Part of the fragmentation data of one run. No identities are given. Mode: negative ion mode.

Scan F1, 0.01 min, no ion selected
311.67  33
314.71  29
323.00  100
357.50  90
401.00  86
418.00  38
610.29  14

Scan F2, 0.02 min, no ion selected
325.88  73
337.21  59
342.64  14
359.13  100
445.00  32
456.36  14
512.50  11
550.71  16

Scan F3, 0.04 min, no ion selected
301.10  67
339.25  33
359.62  100
367.29  25
559.40  25

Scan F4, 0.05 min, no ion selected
302.00  38
321.00  57
339.00  43
359.40  29
380.00  57
386.00  19
400.43  48
410.82  48
452.00  43
511.29  14
707.00  100

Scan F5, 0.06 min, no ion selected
314.00  38
378.83  43
419.00  100

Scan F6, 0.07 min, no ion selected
318.36  100
340.86  60
358.82  100
386.31  70
398.00  60
403.67  70
563.29  45

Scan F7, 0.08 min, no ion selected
303.25  56
314.69  52
341.67  63
358.18  100
397.00  44
404.59  81
488.36  19

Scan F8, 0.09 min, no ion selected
319.50  13
338.75  23
342.50  17
358.29  100
405.11  37
684.25  27

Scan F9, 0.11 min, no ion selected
320.17  42
339.33  58
358.38  50
370.60  25
379.50  8
400.00  33
406.00  33
464.00  50
471.00  17
486.75  100

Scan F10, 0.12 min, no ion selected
301.57  48
321.62  100
340.00  100
358.44  62
378.60  57
419.40  57
534.71  14

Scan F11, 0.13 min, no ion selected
319.00  22
323.50  63
339.40  26
359.00  100
366.93  70
377.36  19
383.40  22
406.60  22
433.80  37
442.00  15
475.40  44

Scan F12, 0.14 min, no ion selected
360.79  67
443.18  37
532.12  100

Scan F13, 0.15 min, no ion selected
320.12  78
338.40  33
362.60  33
387.29  100
396.75  83
442.80  94

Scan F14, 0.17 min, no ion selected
314.00  40
322.83  45
341.00  90
358.46  95
398.45  100
405.25  40
412.60  30
487.36  25
533.00  20

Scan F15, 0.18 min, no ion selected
320.50  18
360.60  27
404.00  20
423.21  100

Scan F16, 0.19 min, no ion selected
302.00  100
322.50  38
338.67  50
358.76  44
389.75  50
445.64  31
511.80  25
530.86  75

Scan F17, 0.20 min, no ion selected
314.50  10
347.29  14
400.00  57
404.88  29
421.40  29
455.00  57
462.00  100
468.57  48
584.00  57

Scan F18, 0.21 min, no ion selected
302.60  18
323.75  18
339.80  21
359.32  100
577.80  26
718.00  47

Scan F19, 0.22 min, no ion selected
354.50  15
358.85  58
405.44  100
473.57  38

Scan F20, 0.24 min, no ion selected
319.50  13
342.00  100
379.14  40
400.00  13
531.36  17
549.00  80
682.00  13

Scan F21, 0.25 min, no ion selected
301.29  15
318.71  15
339.67  70
359.57  100
396.20  20
403.50  60
417.29  15
464.75  40

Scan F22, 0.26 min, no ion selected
302.53  100
381.12  21
385.14  41
591.25  28

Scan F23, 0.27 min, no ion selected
314.29  29
335.36  24
340.75  100
360.29  14
399.90  86
406.00  19
427.08  43
500.00  57
655.00  43

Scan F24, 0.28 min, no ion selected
325.57  48
352.00  9
358.59  93
363.67  11
374.50  35
398.75  100
426.00  43
573.25  33

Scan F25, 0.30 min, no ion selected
314.00  17
323.90  78
358.64  22
388.60  26
472.60  26
503.25  100
531.85  22

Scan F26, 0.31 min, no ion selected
338.12  90
358.15  26
378.53  63
417.60  100
592.60  32
699.71  16

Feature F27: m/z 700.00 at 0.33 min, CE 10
316.00  15
318.08  14
324.04  29
343.04  32
346.95  19
369.06  23
382.93  13
386.84  14
401.93  13
431.99  13
435.89  19
444.88  13
450.93  21
471.89  21
475.94  18
496.02  32
516.00  31
526.95  46
585.75  38
600.45  27
679.89  14
699.90  100

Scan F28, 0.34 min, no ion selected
334.50  19
338.50  19
358.85  48
372.60  29
398.29  14
423.67  67
437.00  100
443.00  71
531.80  19
678.00  57

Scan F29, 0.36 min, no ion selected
338.45  100
368.75  100
380.75  100
424.60  75
531.88  75
778.29  75

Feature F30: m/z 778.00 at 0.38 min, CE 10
308.95  41
317.14  35
318.04  53
332.92  33
336.91  37
340.14  39
371.92  49
383.08  37
400.99  45
413.90  61
432.00  35
440.01  31
489.89  35
505.86  53
509.92  33
533.92  31
587.83  39
593.92  100
698.00  33
717.87  37
759.78  49
777.90  69

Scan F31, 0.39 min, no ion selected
333.57  21
339.36  36
380.00  100
399.40  51
402.00  4
425.00  19
452.00  19
527.00  32
547.18  43
604.85  11

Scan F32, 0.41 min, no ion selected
303.40  20
340.55  50
359.00  100
382.00  67
384.00  10
393.50  7
402.00  40
446.00  27

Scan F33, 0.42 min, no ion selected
302.00  33
314.14  92
358.64  42
402.71  25
442.00  100
482.00  33

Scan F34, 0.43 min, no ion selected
336.50  25
353.50  100
358.91  50
386.73  88
398.00  50
420.17  56
427.50  50

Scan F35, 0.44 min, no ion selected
300.29  21
338.26  23
380.00  7
385.60  21
405.18  18
421.75  100
469.20  7
490.40  11
529.50  7
602.00  7
699.50  21

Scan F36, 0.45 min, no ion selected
322.67  44
340.60  100
368.69  88
382.50  50
402.00  50
574.29  19

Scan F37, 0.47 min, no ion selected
301.06  69
314.80  25
332.00  50
358.20  100
378.50  25
411.50  25
438.50  12
446.00  50
492.00  25
633.00  56
702.60  38

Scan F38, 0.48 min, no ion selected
301.25  38
314.00  19
320.00  19
323.83  48
337.57  52
354.00  38
404.00  38
487.00  19
518.00  100

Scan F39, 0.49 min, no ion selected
301.40  29
321.00  100
408.71  14
472.75  38
480.00  19
534.55  38
587.25  38

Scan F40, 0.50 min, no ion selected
301.69  30
320.00  73
340.30  64
359.04  100
380.00  12
387.12  42
401.00  55
427.50  39
512.50  12
531.50  12
719.29  9

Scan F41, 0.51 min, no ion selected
302.00  57
406.00  43
431.00  57
470.00  100
532.50  19

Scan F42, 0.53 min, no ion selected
320.00  86
338.71  43
358.11  100
388.00  57
400.46  93
466.60  43
507.25  57
560.60  86
700.71  21

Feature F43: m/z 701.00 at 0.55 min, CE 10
308.91  17
325.08  21
358.90  28
360.91  16
365.04  19
366.95  16
369.09  22
370.90  16
390.94  14
414.91  15
430.91  29
456.87  16
476.85  30
494.87  19
508.81  14
517.00  34
536.86  15
576.91  32
600.91  23
640.85  33
680.91  21
700.83  100

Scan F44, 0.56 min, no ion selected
303.00  100
423.85  19
531.50  15

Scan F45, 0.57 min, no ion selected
302.80  38
320.92  95
358.60  90
413.00  100
622.00  19
674.25  57

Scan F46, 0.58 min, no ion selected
301.60  43
321.40  25
358.43  36
402.33  57
422.71  100

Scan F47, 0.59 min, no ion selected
322.86  100
359.08  35
386.60  25
418.15  10
573.43  21
673.40  12

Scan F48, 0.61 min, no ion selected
339.50  11
358.80  42
379.11  100
399.58  47
464.20  21
534.00  47
745.00  42

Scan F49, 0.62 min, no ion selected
387.33  33
400.00  48
432.75  76
531.71  14
779.00  100

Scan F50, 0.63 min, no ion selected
302.60  63
314.71  16
321.50  100
358.85  26
445.00  63
511.71  47
664.00  63

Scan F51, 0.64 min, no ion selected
302.36  17
314.43  34
335.71  10
358.83  79
386.00  14
400.67  100
408.85  17
430.76  24
516.00  14
561.25  28

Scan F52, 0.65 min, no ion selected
343.14  65
358.22  100
376.12  69
404.20  15
407.71  12
442.40  81
483.50  8
499.29  12

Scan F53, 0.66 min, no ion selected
320.50  5
338.89  100
367.38  29
388.43  46
400.00  10
415.00  44
422.50  12
432.71  7
484.50  5

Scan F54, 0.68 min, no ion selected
314.50  27
322.50  43
339.00  57
359.00  49
388.38  27
398.60  100
444.33  38
511.00  24
809.20  11

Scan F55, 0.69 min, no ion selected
303.43  100
321.76  37
342.60  32
397.29  16
470.50  21

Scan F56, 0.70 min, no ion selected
339.57  67
358.91  53
442.75  100
451.75  53
483.20  27

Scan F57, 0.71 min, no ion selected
301.17  21
340.14  48
358.83  100
365.40  14
442.80  45
449.00  10
505.80  10
689.29  14

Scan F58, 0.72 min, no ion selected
301.88  100
354.29  19
383.57  62
417.40  38
489.75  50

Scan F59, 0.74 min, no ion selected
321.67  58
349.00  75
359.00  75
379.06  100
411.29  12
419.40  50
428.00  75
466.18  42
482.00  88

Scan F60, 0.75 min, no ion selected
301.80  12
318.27  55
340.00  30
358.38  100
439.00  36

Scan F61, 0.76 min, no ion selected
338.40  40
342.27  60
363.50  27
428.33  33
473.14  80
498.00  80
599.00  100

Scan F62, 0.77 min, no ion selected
302.21  72
321.92  76
338.83  100
358.33  28
379.14  41
397.40  21
405.33  59
424.43  34
532.29  10
595.71  21

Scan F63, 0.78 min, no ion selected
302.00  100
322.00  75
388.20  33
398.85  83
418.15  42
444.64  42
533.00  67

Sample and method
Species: Mus musculus
Acquired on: ABI Sciex 5500 QTrap
Time: embryonic day 18.5
Genotype: wild type
Method: precursor scan 255, negative mode, C18
Material: embryonic eye lens
Sample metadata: chromatography: Reversed phase; Thermo Accucore C18 (100 x 4.6mm, 2um); sample source: Eye lens tissue
Study: Deficiency in glutathione peroxidase 4 (GPX4) results in abnormal lens development and newborn cataract
Repository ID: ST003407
